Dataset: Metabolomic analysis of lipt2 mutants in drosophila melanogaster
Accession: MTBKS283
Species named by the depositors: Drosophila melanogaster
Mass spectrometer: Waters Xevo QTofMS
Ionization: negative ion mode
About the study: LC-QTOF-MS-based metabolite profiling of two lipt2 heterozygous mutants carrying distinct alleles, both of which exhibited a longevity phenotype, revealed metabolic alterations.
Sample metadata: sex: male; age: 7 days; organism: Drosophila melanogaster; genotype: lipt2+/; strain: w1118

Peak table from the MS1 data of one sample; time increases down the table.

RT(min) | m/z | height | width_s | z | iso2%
8.55 | 299.003 | 7.1e0 | 6 | - | -
8.57 | 188.972 | 1.1e1 | 6 | - | -
8.57 | 128.001 | 6.1e0 | 8 | - | -
8.57 | 201.017 | 5.1e0 | 6 | - | -
8.59 | 120.031 | 4.1e0 | 6 | - | -
8.59 | 208.998 | 4.1e0 | 6 | - | -
8.59 | 114.058 | 2.0e0 | 6 | - | -
8.61 | 118.921 | 6.1e0 | 4 | - | -
8.61 | 72.944 | 5.1e0 | 4 | - | -
8.63 | 105.021 | 5.1e0 | 6 | - | -
8.63 | 175.098 | 5.1e0 | 4 | - | -
8.66 | 169.056 | 5.1e0 | 4 | - | -
8.66 | 91.001 | 5.1e0 | 8 | - | -
8.70 | 242.964 | 8.1e0 | 6 | - | -
8.72 | 60.017 | 9.1e0 | 7 | - | -
8.73 | 72.943 | 4.1e0 | 9 | - | -
8.73 | 619.933 | 2.0e0 | 5 | - | -
8.73 | 100.931 | 2.0e0 | 9 | - | -
8.76 | 170.839 | 3.0e0 | 8 | - | -
8.77 | 158.992 | 1.1e1 | 5 | - | -
8.77 | 116.973 | 4.1e0 | 6 | - | -
8.78 | 129.094 | 3.0e0 | 7 | - | -
8.82 | 201.028 | 7.1e0 | 4 | - | -
8.82 | 111.078 | 7.1e0 | 4 | - | -
8.83 | 244.972 | 5.1e0 | 10 | - | -
8.83 | 87.045 | 4.1e0 | 11 | - | -
8.83 | 105.023 | 3.0e0 | 4 | - | -
8.86 | 100.934 | 7.1e0 | 14 | - | -
8.86 | 103.933 | 2.0e0 | 4 | - | -
8.87 | 72.942 | 9.1e0 | 6 | - | -
8.87 | 314.220 | 9.1e0 | 6 | - | -
8.87 | 428.018 | 8.1e0 | 6 | - | -
8.87 | 536.942 | 6.4e0 | 4 | - | -
8.87 | 96.966 | 5.7e0 | 5 | - | -
8.89 | 627.918 | 1.2e1 | 8 | - | -
8.89 | 97.966 | 2.0e0 | 4 | - | -
8.90 | 78.959 | 1.1e1 | 4 | - | -
8.90 | 116.928 | 5.1e0 | 6 | - | -
8.90 | 270.094 | 2.0e0 | 6 | - | -
8.91 | 70.945 | 1.1e1 | 11 | - | -
8.91 | 797.422 | 5.0e0 | 6 | - | -
8.92 | 549.952 | 1.2e1 | 6 | - | -
8.92 | 526.758 | 2.0e0 | 6 | - | -
8.93 | 778.446 | 1.1e1 | 5 | - | -
8.93 | 171.068 | 5.1e0 | 7 | - | -
8.94 | 118.917 | 1.3e1 | 3 | - | -
8.96 | 427.033 | 1.2e1 | 4 | - | -
8.96 | 604.941 | 9.1e0 | 6 | - | -
8.96 | 194.115 | 4.1e0 | 6 | - | -
8.96 | 61.017 | 2.0e0 | 6 | - | -
8.97 | 604.950 | 9.1e0 | 6 | - | -
8.97 | 175.101 | 5.1e0 | 6 | - | -
8.97 | 590.942 | 4.4e0 | 7 | - | -
8.98 | 89.024 | 1.1e1 | 16 | - | -
8.98 | 532.932 | 7.1e0 | 10 | - | -
8.98 | 533.441 | 5.1e0 | 3 | - | -
9.00 | 565.923 | 1.2e1 | 3 | - | -
9.01 | 796.922 | 2.0e0 | 6 | - | -
9.04 | 195.810 | 1.1e1 | 7 | - | -
9.04 | 168.840 | 4.1e0 | 7 | - | -
9.05 | 170.834 | 9.0e0 | 7 | - | -
9.06 | 158.992 | 6.1e0 | 4 | - | -
9.07 | 782.013 | 4.1e0 | 5 | - | -
9.08 | 87.049 | 6.1e0 | 6 | - | -
9.08 | 78.959 | 4.1e0 | 6 | - | -
9.08 | 115.000 | 3.0e0 | 4 | - | -
9.11 | 188.972 | 7.0e0 | 7 | - | -
9.11 | 590.928 | 5.2e0 | 4 | - | -
9.18 | 128.961 | 1.2e1 | 6 | - | -
9.18 | 91.003 | 5.1e0 | 13 | - | -
9.19 | 157.998 | 7.1e0 | 4 | - | -
9.20 | 118.971 | 4.1e0 | 5 | - | -
9.21 | 111.079 | 4.1e0 | 7 | - | -
9.24 | 89.025 | 8.1e0 | 19 | - | -
9.27 | 96.964 | 5.1e0 | 10 | - | -
9.28 | 125.048 | 3.0e0 | 7 | - | -
9.28 | 165.032 | 2.0e0 | 6 | - | -
9.29 | 102.960 | 8.1e0 | 4 | - | -
9.29 | 60.018 | 8.1e0 | 4 | - | -
9.33 | 157.086 | 1.4e1 | 3 | - | -
9.33 | 188.972 | 1.1e1 | 9 | - | -
9.33 | 118.925 | 5.1e0 | 6 | - | -
9.33 | 274.163 | 4.1e0 | 6 | - | -
9.36 | 116.968 | 5.1e0 | 6 | - | -
9.38 | 72.944 | 3.0e0 | 3 | - | -
9.41 | 121.029 | 4.1e0 | 5 | - | -
9.46 | 102.954 | 6.1e0 | 5 | - | -
9.47 | 158.987 | 1.2e1 | 8 | - | -
9.47 | 284.995 | 8.0e0 | 11 | - | -
9.48 | 155.072 | 6.7e0 | 6 | - | -
9.48 | 128.007 | 5.1e0 | 6 | - | -
9.48 | 182.989 | 4.1e0 | 6 | - | -
9.49 | 198.118 | 6.1e0 | 6 | - | -
9.50 | 91.004 | 5.1e0 | 10 | - | -
9.52 | 505.995 | 1.4e1 | 14 | - | -
9.52 | 116.971 | 4.1e0 | 6 | - | -
9.52 | 72.945 | 2.0e0 | 8 | - | -
9.53 | 242.967 | 5.1e0 | 9 | - | -
9.55 | 87.046 | 4.1e0 | 5 | - | -
9.56 | 128.960 | 8.1e0 | 6 | - | -
9.56 | 739.782 | 3.0e0 | 3 | - | -
9.57 | 158.986 | 9.9e0 | 6 | - | -
9.59 | 201.029 | 6.1e0 | 7 | - | -
9.61 | 143.026 | 5.1e0 | 4 | - | -
9.61 | 733.781 | 3.1e0 | 7 | - | -
9.62 | 220.989 | 5.2e0 | 5 | - | -
9.63 | 143.364 | 2.0e0 | 7 | - | -
9.64 | 184.959 | 2.0e0 | 8 | - | -
9.66 | 128.955 | 1.0e1 | 10 | - | -
9.67 | 116.966 | 4.1e0 | 7 | - | -
9.68 | 188.976 | 1.2e1 | 7 | - | -
9.71 | 188.973 | 1.1e1 | 11 | - | -
9.71 | 244.159 | 3.0e0 | 6 | - | -
9.73 | 120.033 | 4.1e0 | 6 | - | -
9.73 | 61.021 | 4.1e0 | 3 | - | -
9.75 | 116.974 | 3.6e0 | 8 | - | -
9.75 | 111.080 | 2.0e0 | 7 | - | -
9.76 | 618.918 | 4.1e0 | 7 | - | -
9.76 | 192.959 | 4.1e0 | 8 | - | -
9.76 | 72.947 | 3.0e0 | 6 | - | -
9.78 | 157.087 | 8.1e0 | 8 | - | -
9.78 | 129.096 | 3.0e0 | 8 | - | -
9.80 | 270.970 | 3.0e0 | 6 | - | -
9.80 | 171.057 | 3.0e0 | 5 | - | -
9.80 | 70.947 | 3.0e0 | 10 | - | -
9.81 | 157.998 | 4.9e0 | 9 | - | -
9.81 | 111.086 | 2.0e0 | 10 | - | -
9.82 | 128.960 | 1.2e1 | 7 | - | -
9.82 | 199.151 | 3.0e0 | 5 | - | -
9.84 | 201.029 | 9.1e0 | 4 | - | -
9.84 | 96.960 | 7.1e0 | 3 | - | -
9.87 | 218.008 | 1.2e1 | 8 | - | -
9.87 | 91.005 | 7.1e0 | 6 | - | -
9.87 | 143.025 | 5.1e0 | 8 | - | -
9.88 | 505.983 | 9.1e0 | 11 | - | -
9.89 | 111.086 | 2.0e0 | 10 | - | -
9.92 | 61.018 | 5.1e0 | 2 | - | -
9.95 | 242.966 | 9.1e0 | 6 | - | -
9.95 | 179.059 | 4.1e0 | 6 | - | -
9.95 | 92.932 | 2.0e0 | 10 | - | -
9.97 | 154.087 | 6.0e0 | 9 | - | -
9.97 | 120.035 | 4.1e0 | 10 | - | -
9.98 | 505.992 | 7.7e0 | 10 | - | -
9.98 | 201.022 | 6.1e0 | 5 | - | -
9.99 | 89.025 | 9.1e0 | 29 | - | -
10.02 | 158.993 | 1.2e1 | 6 | - | -
10.02 | 144.970 | 3.0e0 | 4 | - | -
10.02 | 87.046 | 2.0e0 | 4 | - | -
10.02 | 191.089 | 2.0e0 | 7 | - | -
10.03 | 142.020 | 1.5e1 | 5 | - | -
10.03 | 111.088 | 3.0e0 | 5 | - | -
10.04 | 155.066 | 5.1e0 | 8 | - | -
10.05 | 142.115 | 3.0e0 | 6 | - | -
10.06 | 201.028 | 9.1e0 | 4 | - | -
10.06 | 87.052 | 5.1e0 | 4 | - | -
10.06 | 221.000 | 3.0e0 | 4 | - | -
10.08 | 172.095 | 2.0e0 | 6 | - | -
10.09 | 260.154 | 2.0e0 | 9 | - | -
10.10 | 60.015 | 9.1e0 | 6 | - | -
10.10 | 103.038 | 3.0e0 | 6 | - | -
10.13 | 188.970 | 9.0e0 | 6 | - | -
10.13 | 155.001 | 3.0e0 | 5 | - | -
10.16 | 116.974 | 8.1e0 | 8 | - | -
10.17 | 130.946 | 3.0e0 | 4 | - | -
10.18 | 157.091 | 7.5e0 | 8 | - | -
10.18 | 105.018 | 7.0e0 | 4 | - | -
10.18 | 223.018 | 6.1e0 | 6 | - | -
10.19 | 274.152 | 4.3e0 | 6 | - | -
10.22 | 144.973 | 4.1e0 | 5 | - | -
10.23 | 299.001 | 9.1e0 | 6 | - | -
10.24 | 158.993 | 8.1e0 | 8 | - | -
10.24 | 505.975 | 7.1e0 | 4 | - | -
10.25 | 203.979 | 3.0e0 | 5 | - | -
10.26 | 118.920 | 3.0e0 | 6 | - | -
10.33 | 96.964 | 4.1e0 | 8 | - | -
10.34 | 188.970 | 1.1e1 | 3 | - | -
10.34 | 883.440 | 8.1e0 | 5 | - | -
10.36 | 91.005 | 6.1e0 | 15 | - | -
10.36 | 87.046 | 3.0e0 | 4 | - | -
10.39 | 143.025 | 7.2e0 | 5 | - | -
10.39 | 157.088 | 6.7e0 | 6 | - | -
10.39 | 116.971 | 4.6e0 | 4 | - | -
10.39 | 104.959 | 3.0e0 | 6 | - | -
10.44 | 230.144 | 1.1e1 | 6 | - | -
10.45 | 72.946 | 2.0e0 | 6 | - | -
10.46 | 100.933 | 2.0e0 | 5 | - | -
10.48 | 299.002 | 1.0e1 | 7 | - | -
10.48 | 221.006 | 5.1e0 | 4 | - | -
10.50 | 201.023 | 8.1e0 | 6 | - | -
10.51 | 89.021 | 8.1e0 | 4 | - | -
10.52 | 152.073 | 3.0e0 | 6 | - | -
10.54 | 220.991 | 4.1e0 | 4 | - | -
10.55 | 169.048 | 2.0e0 | 7 | - | -
10.57 | 105.024 | 4.1e0 | 4 | - | -
10.57 | 174.959 | 4.1e0 | 4 | - | -
10.57 | 142.614 | 2.0e0 | 6 | - | -
10.58 | 114.054 | 2.0e0 | 10 | - | -
10.59 | 168.105 | 1.0e1 | 5 | - | -
10.59 | 91.000 | 4.1e0 | 5 | - | -
10.61 | 60.016 | 8.1e0 | 7 | - | -
